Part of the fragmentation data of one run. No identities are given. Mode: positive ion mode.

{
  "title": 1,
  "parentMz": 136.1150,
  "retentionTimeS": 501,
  "productMz": [94.0660, 95.0833, 97.9870, 103.0589, 106.0640, 107.0652, 108.0787, 119.0678, 120.0820, 121.0878, 121.1251, 121.1405, 121.8721, 122.0913, 124.0760, 134.0972, 134.1184, 136.1133],
  "intensity": [11, 11, 9, 6, 40, 6, 11, 11, 59, 100, 5, 4, 6, 21, 9, 31, 7, 23]
}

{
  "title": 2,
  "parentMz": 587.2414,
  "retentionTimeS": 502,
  "productMz": [137.1127, 262.2627, 322.2501, 331.2108, 339.6815, 440.1988, 441.2976, 482.2226, 483.2130, 484.2131, 485.2165, 502.2320, 511.2212, 529.2066, 543.2429, 544.2483, 545.2357, 559.2328],
  "intensity": [45, 36, 55, 37, 42, 40, 42, 39, 99, 43, 36, 36, 95, 33, 100, 56, 34, 33]
}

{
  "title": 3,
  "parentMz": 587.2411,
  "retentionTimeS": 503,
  "productMz": [127.0777, 274.2279, 350.1639, 403.2780, 455.2194, 478.3198, 482.2320, 483.2175, 484.2268, 500.2410, 511.2328, 512.2188, 513.2327, 527.2073, 543.1100, 543.2409, 544.2356, 584.3782],
  "intensity": [79, 58, 54, 65, 75, 55, 50, 88, 100, 50, 67, 51, 51, 82, 63, 79, 59, 59]
}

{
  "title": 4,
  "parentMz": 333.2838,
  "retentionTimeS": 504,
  "productMz": [95.0815, 105.0673, 107.0848, 121.1011, 122.1077, 131.0834, 132.0965, 133.1013, 134.1116, 135.1154, 147.1132, 149.1259, 166.1672, 173.1347, 193.1228, 201.1686, 207.1400, 277.1424],
  "intensity": [20, 37, 56, 100, 33, 28, 28, 43, 24, 43, 27, 21, 20, 21, 27, 23, 20, 21]
}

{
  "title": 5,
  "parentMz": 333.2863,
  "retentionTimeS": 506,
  "productMz": [93.0708, 105.0711, 107.0842, 109.1014, 121.0993, 123.1188, 129.0755, 131.0877, 134.1302, 135.1209, 147.1174, 149.1001, 149.1369, 163.1108, 185.1317, 221.1585, 249.1941, 331.2188],
  "intensity": [23, 20, 100, 21, 38, 16, 16, 18, 15, 32, 26, 15, 14, 14, 18, 14, 16, 14]
}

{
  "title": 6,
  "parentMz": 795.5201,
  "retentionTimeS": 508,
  "productMz": [117.0683, 129.0494, 131.0911, 155.0685, 158.9632, 161.1391, 164.1569, 171.1059, 184.0741, 185.0755, 204.1434, 218.9205, 226.9527, 269.1416, 285.2080, 331.2216, 357.2377, 633.4673],
  "intensity": [9, 9, 9, 12, 8, 13, 8, 9, 100, 18, 8, 8, 8, 8, 9, 15, 8, 9]
}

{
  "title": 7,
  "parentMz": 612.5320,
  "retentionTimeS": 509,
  "productMz": [95.0815, 107.0839, 109.1075, 158.9601, 177.1649, 194.9427, 195.1745, 213.1696, 239.2355, 257.2476, 263.1598, 295.1954, 297.2107, 298.2101, 379.1473, 482.4242, 537.3279, 610.5031],
  "intensity": [12, 10, 9, 18, 11, 9, 29, 10, 19, 19, 12, 11, 100, 42, 10, 10, 10, 10]
}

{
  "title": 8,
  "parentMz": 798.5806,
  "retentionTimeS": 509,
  "productMz": [104.1052, 125.0010, 175.1411, 184.0726, 185.0839, 195.1039, 196.0641, 301.9767, 333.2498, 375.3283, 398.2700, 442.2226, 481.0614, 586.9210, 616.4283, 745.1671, 780.5535, 796.5496],
  "intensity": [5, 6, 5, 100, 8, 6, 6, 6, 5, 5, 6, 6, 7, 6, 5, 6, 12, 11]
}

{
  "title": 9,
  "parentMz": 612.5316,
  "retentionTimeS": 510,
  "productMz": [107.9695, 135.1151, 195.1783, 213.1150, 213.1814, 239.2378, 249.1690, 297.2060, 298.2123, 356.2790, 365.1549, 382.3210, 398.2869, 407.3156, 547.4799, 551.2208, 610.3603, 610.5164],
  "intensity": [8, 7, 21, 8, 7, 24, 9, 100, 9, 13, 8, 8, 11, 9, 8, 7, 10, 7]
}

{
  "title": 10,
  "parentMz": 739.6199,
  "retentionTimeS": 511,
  "productMz": [184.0696, 344.8965, 378.2498, 378.3466, 381.2991, 381.3604, 382.0875, 382.3016, 383.3057, 384.2847, 447.2855, 453.2144, 589.4180, 604.3201, 639.3286, 677.2119],
  "intensity": [5, 4, 8, 4, 100, 4, 4, 37, 12, 3, 3, 5, 3, 3, 4, 4]
}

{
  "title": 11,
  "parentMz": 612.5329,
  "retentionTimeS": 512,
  "productMz": [123.1200, 137.1292, 144.1009, 153.1646, 158.9612, 177.1633, 195.1723, 222.2278, 234.1559, 239.2352, 257.2533, 267.1685, 297.2056, 299.2115, 301.2094, 305.1841, 381.3165, 610.5081],
  "intensity": [20, 25, 37, 21, 20, 40, 56, 25, 21, 70, 34, 21, 100, 21, 20, 23, 21, 41]
}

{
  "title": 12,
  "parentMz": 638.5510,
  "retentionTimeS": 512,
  "productMz": [95.0853, 123.0803, 177.1802, 239.1277, 243.2104, 243.9527, 271.1420, 276.9436, 278.1869, 279.1126, 279.1504, 280.1454, 280.8921, 297.2087, 434.1988, 492.4154, 539.7432, 577.4229],
  "intensity": [65, 62, 55, 55, 55, 68, 52, 52, 59, 65, 61, 79, 68, 100, 61, 61, 56, 61]
}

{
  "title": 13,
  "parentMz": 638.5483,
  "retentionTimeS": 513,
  "productMz": [131.0841, 139.0373, 144.1046, 177.1630, 199.0962, 210.1408, 233.9425, 265.2503, 266.2593, 279.1268, 296.0949, 297.2072, 326.2350, 339.2216, 364.8455, 365.2257, 507.2440, 636.5161],
  "intensity": [51, 58, 54, 37, 35, 40, 46, 32, 37, 45, 34, 100, 44, 38, 37, 34, 34, 35]
}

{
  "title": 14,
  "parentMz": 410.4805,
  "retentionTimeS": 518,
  "productMz": [124.9995, 136.0055, 137.0916, 151.1356, 163.0772, 167.0711, 173.0950, 179.1030, 184.0723, 188.2239, 221.0364, 242.2859, 250.1803, 323.1435, 323.2187, 326.9216, 377.3273, 395.3315],
  "intensity": [88, 72, 83, 100, 93, 57, 88, 93, 72, 69, 76, 90, 88, 90, 72, 81, 91, 60]
}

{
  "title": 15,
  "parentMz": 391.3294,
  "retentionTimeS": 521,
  "productMz": [96.0933, 107.0860, 108.0892, 110.1077, 116.0778, 121.0991, 123.0797, 133.1064, 137.0966, 167.1436, 175.1543, 177.1274, 179.1416, 179.1887, 189.1567, 289.2251, 293.1782, 335.2553],
  "intensity": [14, 11, 12, 14, 11, 14, 47, 12, 11, 13, 13, 12, 100, 14, 14, 12, 13, 24]
}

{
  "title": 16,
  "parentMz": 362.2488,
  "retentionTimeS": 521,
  "productMz": [121.0312, 149.0236, 158.9588, 161.0937, 179.1427, 201.1236, 226.9612, 247.0337, 261.2200, 282.8838, 307.2216, 343.2309],
  "intensity": [49, 100, 78, 28, 60, 54, 57, 78, 62, 57, 35, 62]
}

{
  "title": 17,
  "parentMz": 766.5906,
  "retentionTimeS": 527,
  "productMz": [104.1143, 125.0020, 158.9621, 184.0733, 185.0782, 186.0788, 332.2041, 356.8990, 356.9253, 385.2163, 425.0247, 438.3429, 495.8259, 586.2314, 662.3863, 672.2519, 681.4318, 742.7402],
  "intensity": [6, 7, 6, 100, 6, 6, 7, 6, 7, 7, 6, 6, 6, 6, 6, 6, 6, 6]
}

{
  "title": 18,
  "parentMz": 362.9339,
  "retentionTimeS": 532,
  "productMz": [104.9670, 115.0380, 136.0825, 158.9643, 163.1487, 179.0688, 187.1066, 206.9339, 226.9582, 259.1910, 285.0770, 307.1553, 318.2865, 329.2475, 343.1202, 361.1735, 361.2400, 361.2685],
  "intensity": [27, 27, 35, 100, 29, 30, 34, 27, 27, 36, 42, 35, 27, 29, 29, 27, 35, 42]
}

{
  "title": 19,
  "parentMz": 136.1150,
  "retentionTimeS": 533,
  "productMz": [91.0555, 92.0513, 94.0643, 96.0834, 103.0511, 105.0566, 106.0651, 107.0698, 108.0787, 120.0814, 121.0874, 122.0919, 122.1128, 134.0968, 136.1124],
  "intensity": [7, 6, 7, 7, 9, 7, 30, 7, 6, 52, 100, 13, 7, 19, 32]
}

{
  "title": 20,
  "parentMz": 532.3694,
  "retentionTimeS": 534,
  "productMz": [107.9670, 158.9686, 173.0795, 179.0739, 226.9512, 243.9525, 244.9451, 311.9237, 329.2434, 359.2526, 368.3397, 402.7661, 445.2909, 455.2019, 475.3684, 529.3394, 529.4265, 530.4012],
  "intensity": [43, 100, 42, 41, 43, 63, 46, 67, 46, 45, 48, 65, 41, 46, 48, 66, 41, 58]
}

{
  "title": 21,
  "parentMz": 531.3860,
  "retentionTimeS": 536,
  "productMz": [159.1116, 197.1102, 242.8502, 242.9370, 261.0298, 299.0955, 315.1586, 344.9062, 349.2590, 368.1792, 453.3142, 473.4220, 475.3336, 475.3943, 499.3688, 500.3560, 513.3672, 529.3386],
  "intensity": [88, 72, 88, 63, 63, 96, 70, 70, 88, 95, 77, 75, 81, 95, 72, 68, 100, 72]
}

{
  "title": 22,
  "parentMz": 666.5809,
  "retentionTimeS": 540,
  "productMz": [90.9757, 169.9987, 184.0727, 195.1761, 200.9513, 249.1588, 297.2071, 297.3192, 321.2188, 329.2459, 329.2763, 465.1924, 530.4991, 538.5234, 604.4660, 605.4623, 662.7761, 664.5529],
  "intensity": [45, 50, 86, 61, 52, 45, 100, 42, 50, 80, 41, 47, 41, 45, 99, 42, 45, 73]
}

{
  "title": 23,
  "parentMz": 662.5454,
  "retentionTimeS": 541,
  "productMz": [195.1761, 197.0797, 227.1230, 235.1712, 249.1651, 305.2260, 320.1995, 322.1326, 367.3248, 417.3040, 519.4357, 523.5591, 540.4509, 595.4520, 603.4664, 604.4565, 605.4641, 605.4949],
  "intensity": [15, 17, 17, 16, 23, 18, 16, 15, 16, 15, 15, 16, 20, 14, 100, 23, 22, 14]
}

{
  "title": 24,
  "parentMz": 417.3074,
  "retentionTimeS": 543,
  "productMz": [116.0540, 173.1345, 179.1378, 194.1652, 212.9080, 215.0652, 228.1016, 297.2708, 308.2266, 342.1399, 348.2148, 363.2880, 364.2833, 385.2717, 386.2744, 387.2756, 388.2870, 389.1989],
  "intensity": [7, 8, 13, 7, 6, 7, 8, 7, 6, 8, 8, 20, 11, 100, 22, 23, 7, 6]
}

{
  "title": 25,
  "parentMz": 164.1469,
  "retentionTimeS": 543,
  "productMz": [105.0505, 105.0709, 106.0667, 109.0866, 117.0768, 120.0799, 124.0913, 133.0695, 134.0954, 135.1027, 136.1069, 137.0824, 146.0824, 146.0992, 147.0992, 148.1136, 149.1208, 162.1308],
  "intensity": [12, 10, 12, 8, 8, 27, 9, 8, 63, 100, 10, 12, 10, 11, 10, 26, 29, 8]
}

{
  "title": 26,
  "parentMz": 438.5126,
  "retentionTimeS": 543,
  "productMz": [96.0834, 131.0751, 159.0790, 164.9379, 184.0752, 184.8916, 206.0842, 235.9009, 242.2853, 243.9432, 270.3133, 281.1454, 296.1430, 319.1211, 323.1833, 329.2146, 363.3021, 395.2885],
  "intensity": [46, 73, 58, 69, 43, 49, 64, 57, 100, 54, 52, 57, 44, 53, 60, 47, 65, 45]
}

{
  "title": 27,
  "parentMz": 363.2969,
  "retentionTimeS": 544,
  "productMz": [93.0720, 109.0649, 123.0799, 133.1110, 135.0814, 137.0990, 159.1231, 179.1413, 180.1438, 188.1562, 233.1906, 275.2058, 289.2139, 303.2267, 307.2254, 319.1607, 331.2693, 363.2925],
  "intensity": [15, 22, 100, 16, 34, 23, 14, 89, 18, 14, 21, 19, 26, 14, 70, 17, 17, 20]
}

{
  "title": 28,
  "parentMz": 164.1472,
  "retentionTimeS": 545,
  "productMz": [106.0633, 107.0794, 118.0631, 120.0793, 121.0913, 130.0701, 131.0777, 132.0637, 132.0797, 134.0969, 135.1044, 136.1091, 144.0666, 144.8297, 147.0874, 147.1067, 148.1086, 149.1189],
  "intensity": [11, 9, 8, 28, 7, 7, 11, 11, 5, 50, 100, 24, 6, 6, 8, 10, 13, 42]
}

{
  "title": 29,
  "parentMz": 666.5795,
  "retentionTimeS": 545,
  "productMz": [123.1179, 129.9997, 135.0070, 148.0138, 149.0173, 177.1565, 185.1328, 200.9537, 226.9385, 241.1355, 297.2118, 464.8215, 540.4755, 541.4557, 541.4882, 557.0851, 558.4915, 664.5248],
  "intensity": [33, 33, 36, 73, 33, 33, 38, 45, 32, 32, 46, 35, 100, 40, 32, 42, 69, 36]
}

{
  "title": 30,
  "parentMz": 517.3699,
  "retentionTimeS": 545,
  "productMz": [107.9651, 136.1150, 158.9631, 159.9616, 174.9253, 175.9560, 184.0701, 185.8809, 226.9433, 311.1339, 381.2877, 416.0265, 454.2266, 485.3445, 488.1194, 499.3381, 515.3438, 515.3922],
  "intensity": [48, 34, 100, 49, 29, 76, 59, 44, 37, 51, 42, 30, 35, 33, 35, 45, 47, 31]
}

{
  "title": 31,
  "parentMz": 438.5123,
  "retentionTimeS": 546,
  "productMz": [167.0549, 167.0971, 186.2208, 217.9438, 239.1430, 240.9159, 242.2800, 263.1306, 269.1857, 270.3163, 303.2298, 307.1934, 327.2353, 350.1897, 365.2069, 373.2374, 379.1664, 429.6819],
  "intensity": [57, 48, 60, 62, 46, 59, 100, 74, 53, 67, 45, 54, 61, 48, 49, 60, 41, 44]
}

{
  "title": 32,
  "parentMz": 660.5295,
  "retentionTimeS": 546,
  "productMz": [161.1314, 163.1460, 262.2521, 263.2535, 280.2617, 283.2819, 287.0560, 334.3083, 347.1907, 500.4806, 501.4884, 502.4727, 518.4910, 519.4962, 520.4898, 598.4456, 601.3666, 603.4788],
  "intensity": [7, 6, 45, 13, 12, 6, 6, 6, 6, 32, 19, 8, 100, 36, 9, 17, 7, 7]
}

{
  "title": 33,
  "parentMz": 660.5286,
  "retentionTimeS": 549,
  "productMz": [109.1037, 130.0000, 137.0946, 148.0087, 154.0273, 197.0859, 216.1414, 252.8929, 262.2555, 263.2509, 350.8802, 379.0941, 500.4784, 501.4884, 518.4866, 519.4946, 520.4958, 521.5043],
  "intensity": [14, 15, 15, 15, 15, 16, 16, 16, 49, 15, 15, 14, 58, 39, 100, 22, 27, 15]
}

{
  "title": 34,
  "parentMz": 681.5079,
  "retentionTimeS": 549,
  "productMz": [165.0203, 199.0016, 226.9498, 257.0750, 265.9638, 272.0250, 281.1799, 284.9098, 298.8800, 325.1194, 336.9266, 337.2079, 352.8924, 540.4777, 590.8152, 638.4596, 639.4637, 679.5600],
  "intensity": [22, 26, 21, 27, 21, 27, 21, 27, 21, 23, 35, 27, 22, 100, 20, 54, 60, 25]
}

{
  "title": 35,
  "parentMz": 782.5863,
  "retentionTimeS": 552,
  "productMz": [158.9600, 184.0727, 185.0778, 186.2031, 226.9476, 308.9075, 360.3199, 394.3028, 409.1527, 441.3174, 441.3634, 448.3438, 515.9221, 594.8235, 695.3818, 764.5505, 765.5475, 766.5684],
  "intensity": [11, 100, 15, 11, 11, 11, 11, 12, 12, 10, 11, 10, 12, 12, 13, 14, 10, 11]
}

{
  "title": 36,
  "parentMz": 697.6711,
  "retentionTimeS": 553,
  "productMz": [134.9996, 198.9549, 226.9512, 252.8748, 270.9733, 279.1588, 288.9289, 325.2852, 336.9310, 352.8931, 355.8377, 360.3226, 361.3155, 362.9267, 363.2770, 393.2949, 632.5879, 694.5528],
  "intensity": [14, 12, 21, 12, 10, 10, 10, 11, 12, 13, 11, 100, 23, 12, 11, 26, 17, 11]
}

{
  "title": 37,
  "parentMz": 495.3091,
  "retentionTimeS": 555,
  "productMz": [131.0841, 133.0671, 135.1136, 140.8997, 158.9659, 185.1108, 195.1008, 203.0243, 226.9624, 254.2990, 295.1540, 318.7975, 360.3284, 379.7981, 389.1909, 393.2967, 463.8707, 493.2101],
  "intensity": [67, 47, 59, 45, 53, 58, 44, 42, 84, 41, 60, 44, 42, 100, 51, 47, 51, 45]
}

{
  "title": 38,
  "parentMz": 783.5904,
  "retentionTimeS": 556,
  "productMz": [146.9863, 158.9641, 184.0718, 226.9530, 243.9396, 294.9294, 301.1481, 302.1331, 393.2974, 394.3008, 404.9133, 413.2686, 414.2686, 417.3029, 725.4234, 729.4854, 764.5632, 765.5606],
  "intensity": [5, 5, 33, 7, 5, 6, 5, 5, 100, 22, 6, 81, 22, 5, 5, 6, 7, 6]
}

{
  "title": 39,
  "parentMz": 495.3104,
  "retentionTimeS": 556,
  "productMz": [118.9734, 137.0549, 158.9639, 162.0680, 167.0230, 181.1472, 226.9465, 277.1861, 299.1311, 338.8653, 339.1951, 349.1971, 353.2064, 357.1446, 393.2921, 396.7592, 429.2791, 430.8598],
  "intensity": [28, 50, 100, 45, 37, 47, 42, 60, 37, 50, 56, 35, 35, 43, 41, 37, 31, 61]
}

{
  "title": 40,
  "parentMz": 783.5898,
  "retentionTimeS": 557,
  "productMz": [158.9645, 174.9963, 184.0749, 185.0786, 336.9273, 379.9151, 381.3012, 393.2997, 394.0555, 394.3085, 413.2704, 415.1136, 415.2844, 417.2957, 437.8394, 444.3137, 662.7867, 780.5441],
  "intensity": [15, 7, 20, 7, 8, 7, 7, 100, 9, 11, 19, 9, 7, 7, 7, 8, 7, 8]
}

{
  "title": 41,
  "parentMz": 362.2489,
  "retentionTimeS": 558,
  "productMz": [90.9739, 135.1184, 150.1223, 158.9647, 179.1008, 179.1488, 180.1731, 191.0582, 226.9516, 227.0452, 230.0581, 304.1874, 332.2154, 345.2248, 346.1980, 347.2207],
  "intensity": [23, 27, 28, 50, 30, 10, 9, 22, 100, 8, 29, 27, 21, 29, 24, 26]
}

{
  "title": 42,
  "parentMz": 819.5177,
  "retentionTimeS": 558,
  "productMz": [135.0025, 180.1674, 226.9498, 272.8780, 294.9420, 299.0783, 378.9066, 411.8674, 422.8241, 454.8834, 518.2794, 544.2997, 546.8399, 608.8810, 647.8484, 744.4221, 816.5029, 817.5894],
  "intensity": [62, 63, 100, 56, 55, 50, 48, 43, 55, 50, 50, 42, 54, 46, 45, 53, 53, 81]
}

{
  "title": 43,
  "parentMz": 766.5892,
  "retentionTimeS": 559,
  "productMz": [184.0739, 184.1044, 185.0789, 186.0733, 226.9512, 274.8805, 294.9431, 362.9397, 369.2416, 393.2935, 394.2969, 396.3043, 437.3474, 459.1848, 486.9716, 560.8340, 565.8173, 640.4739],
  "intensity": [100, 11, 6, 5, 15, 4, 6, 5, 5, 67, 21, 5, 5, 5, 5, 5, 6, 5]
}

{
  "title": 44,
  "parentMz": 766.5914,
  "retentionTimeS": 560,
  "productMz": [184.0725, 184.1027, 185.0717, 186.0779, 226.9544, 265.9601, 305.1951, 320.8983, 337.9204, 362.9236, 393.2970, 394.3059, 395.2918, 395.8356, 420.8918, 425.1200, 619.4717, 644.4909],
  "intensity": [100, 4, 4, 11, 9, 5, 5, 4, 4, 6, 27, 11, 4, 4, 5, 4, 5, 4]
}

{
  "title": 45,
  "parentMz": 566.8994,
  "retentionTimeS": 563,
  "productMz": [119.0859, 152.1062, 158.9628, 216.9176, 221.1077, 225.7602, 226.9543, 227.9589, 228.9470, 250.8799, 252.8761, 265.1002, 280.9019, 323.1475, 344.1269, 394.2643, 497.3337, 532.8895],
  "intensity": [20, 19, 45, 19, 21, 22, 100, 16, 18, 18, 16, 21, 19, 17, 17, 16, 18, 24]
}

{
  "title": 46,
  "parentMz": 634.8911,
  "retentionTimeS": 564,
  "productMz": [158.9606, 179.1752, 226.9513, 228.9591, 292.9154, 295.1438, 305.1839, 320.8833, 322.8828, 345.2982, 362.8299, 364.9369, 380.8306, 403.2816, 410.8463, 560.8154, 587.4269, 601.3812],
  "intensity": [25, 18, 100, 14, 12, 12, 19, 15, 15, 16, 12, 15, 14, 15, 15, 12, 15, 14]
}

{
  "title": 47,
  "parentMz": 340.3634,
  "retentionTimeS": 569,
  "productMz": [301.1606, 305.1384, 307.9923, 338.1763, 340.3594],
  "intensity": [15, 13, 5, 13, 100]
}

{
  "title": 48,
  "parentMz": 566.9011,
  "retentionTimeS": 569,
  "productMz": [158.9635, 159.9612, 165.0860, 184.8806, 185.0673, 226.9537, 227.9449, 281.0784, 281.1519, 288.9266, 327.1376, 349.0022, 352.8272, 366.8246, 381.1293, 394.3074, 553.8613, 564.6110],
  "intensity": [35, 17, 15, 19, 17, 100, 15, 22, 16, 21, 16, 16, 16, 23, 19, 22, 16, 17]
}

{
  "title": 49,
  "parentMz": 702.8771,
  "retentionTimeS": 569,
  "productMz": [117.0831, 158.9605, 226.9522, 227.9492, 255.1500, 261.1582, 294.9419, 337.1150, 362.9231, 363.9259, 365.1380, 420.8986, 431.9202, 477.8358, 500.8188, 515.4070, 529.4535, 637.0431],
  "intensity": [12, 20, 100, 19, 12, 12, 12, 12, 17, 14, 12, 13, 12, 15, 15, 12, 13, 11]
}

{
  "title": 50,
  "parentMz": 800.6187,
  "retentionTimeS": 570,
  "productMz": [104.1018, 184.0811, 200.9500, 226.9476, 252.8881, 322.8891, 326.8924, 417.3654, 442.8795, 447.9142, 458.9689, 461.2030, 493.8146, 498.9136, 545.3875, 558.8644, 735.6445, 738.5081],
  "intensity": [77, 100, 71, 97, 67, 63, 86, 63, 69, 64, 63, 63, 82, 67, 64, 71, 75, 63]
}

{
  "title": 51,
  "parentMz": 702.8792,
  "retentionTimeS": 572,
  "productMz": [158.9679, 217.0958, 226.9526, 243.9404, 282.9540, 283.1181, 291.2289, 310.2148, 320.8695, 362.9269, 379.3296, 393.2922, 430.9144, 431.9378, 446.8721, 531.6689, 643.4991, 701.3751],
  "intensity": [22, 12, 100, 15, 12, 12, 12, 15, 14, 35, 15, 19, 15, 13, 14, 12, 20, 12]
}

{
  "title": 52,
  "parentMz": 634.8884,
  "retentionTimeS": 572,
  "productMz": [150.1297, 158.9646, 217.9235, 226.9530, 227.9667, 248.1265, 266.1158, 275.1054, 280.8923, 285.1208, 292.1568, 294.9254, 334.1807, 362.9176, 385.2871, 503.7772, 525.8159, 633.1627],
  "intensity": [12, 27, 11, 100, 13, 14, 14, 11, 11, 14, 11, 13, 11, 18, 10, 14, 10, 17]
}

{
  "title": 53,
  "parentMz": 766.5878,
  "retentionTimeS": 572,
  "productMz": [128.9490, 158.9650, 176.9738, 184.0741, 185.0760, 200.9514, 218.9176, 226.9562, 268.9608, 294.9357, 393.3487, 422.9108, 425.2961, 429.3021, 430.9182, 522.7855, 640.3743, 707.4758],
  "intensity": [14, 14, 14, 100, 13, 16, 25, 23, 15, 15, 13, 14, 13, 13, 13, 13, 13, 12]
}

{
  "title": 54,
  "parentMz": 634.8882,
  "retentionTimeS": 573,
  "productMz": [158.9634, 203.1382, 208.9026, 226.9528, 227.9552, 243.9499, 263.1292, 294.9449, 295.8799, 346.1685, 352.9179, 362.8547, 362.9211, 431.9214, 566.2683, 598.3942, 599.3829, 607.4541],
  "intensity": [20, 11, 11, 100, 11, 11, 18, 16, 10, 13, 11, 12, 10, 11, 12, 12, 14, 13]
}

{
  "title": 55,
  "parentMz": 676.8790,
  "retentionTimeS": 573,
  "productMz": [135.0028, 198.9591, 200.9527, 211.1320, 226.9512, 228.9565, 268.9674, 279.1673, 289.8991, 320.8696, 335.0545, 336.9211, 393.2817, 404.9266, 466.5114, 532.5183, 602.4955, 673.3318],
  "intensity": [18, 17, 100, 21, 28, 17, 17, 20, 14, 15, 16, 38, 15, 15, 15, 15, 14, 19]
}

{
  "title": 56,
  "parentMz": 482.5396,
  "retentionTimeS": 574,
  "productMz": [107.9670, 125.0975, 179.0845, 179.1058, 203.1349, 230.9356, 241.2710, 253.1418, 254.2821, 255.2837, 258.2832, 282.1406, 282.3211, 329.1602, 343.8942, 348.1255, 464.5137, 479.5254],
  "intensity": [57, 70, 71, 62, 60, 52, 53, 71, 56, 61, 66, 53, 62, 52, 69, 64, 100, 79]
}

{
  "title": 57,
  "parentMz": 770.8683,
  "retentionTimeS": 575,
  "productMz": [125.0018, 158.9671, 184.0721, 226.9537, 251.0847, 255.1056, 288.8862, 289.2008, 294.9412, 359.1317, 362.9261, 377.2502, 396.8805, 415.2831, 584.5071, 698.7565, 708.5228, 767.5649],
  "intensity": [17, 19, 42, 100, 17, 16, 19, 18, 50, 20, 54, 16, 15, 16, 17, 18, 15, 24]
}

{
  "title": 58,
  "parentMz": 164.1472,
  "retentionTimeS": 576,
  "productMz": [91.0570, 99.9534, 107.0676, 110.0577, 117.0706, 120.0819, 121.0872, 123.0033, 133.0815, 134.0958, 135.1044, 136.1095, 137.1131, 138.0913, 147.0996, 148.1149, 149.1196, 162.1211],
  "intensity": [7, 8, 8, 6, 15, 20, 6, 6, 8, 74, 100, 40, 7, 7, 6, 21, 17, 8]
}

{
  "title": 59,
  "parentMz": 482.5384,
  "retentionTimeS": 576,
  "productMz": [109.0266, 135.0492, 142.9510, 158.9640, 163.1032, 200.9460, 208.2101, 226.2545, 229.1374, 254.2816, 255.2877, 258.2885, 262.9085, 282.3137, 294.1471, 298.1782, 349.2080, 464.5157],
  "intensity": [43, 44, 36, 35, 52, 36, 50, 93, 52, 86, 100, 39, 40, 35, 40, 40, 36, 60]
}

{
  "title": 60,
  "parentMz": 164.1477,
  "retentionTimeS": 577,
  "productMz": [105.0510, 107.0740, 108.0804, 110.0580, 117.0709, 120.0796, 121.0907, 132.0833, 134.0973, 135.1045, 136.1080, 146.0989, 147.0989, 148.1147, 149.1211, 150.1233, 162.1088, 162.1291],
  "intensity": [12, 11, 10, 9, 9, 44, 12, 17, 86, 100, 22, 12, 17, 32, 20, 11, 12, 9]
}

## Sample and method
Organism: Acropora yongei
Instrument: maXis
Preparation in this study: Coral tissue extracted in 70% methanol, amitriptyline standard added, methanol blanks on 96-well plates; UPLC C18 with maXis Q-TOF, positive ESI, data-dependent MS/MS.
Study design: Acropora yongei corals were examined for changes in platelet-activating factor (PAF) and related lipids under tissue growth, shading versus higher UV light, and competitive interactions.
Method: C18 UPLC, positive ESI, maXis Q-TOF
Extract: 70% methanol
Material: coral tissue extract
Study: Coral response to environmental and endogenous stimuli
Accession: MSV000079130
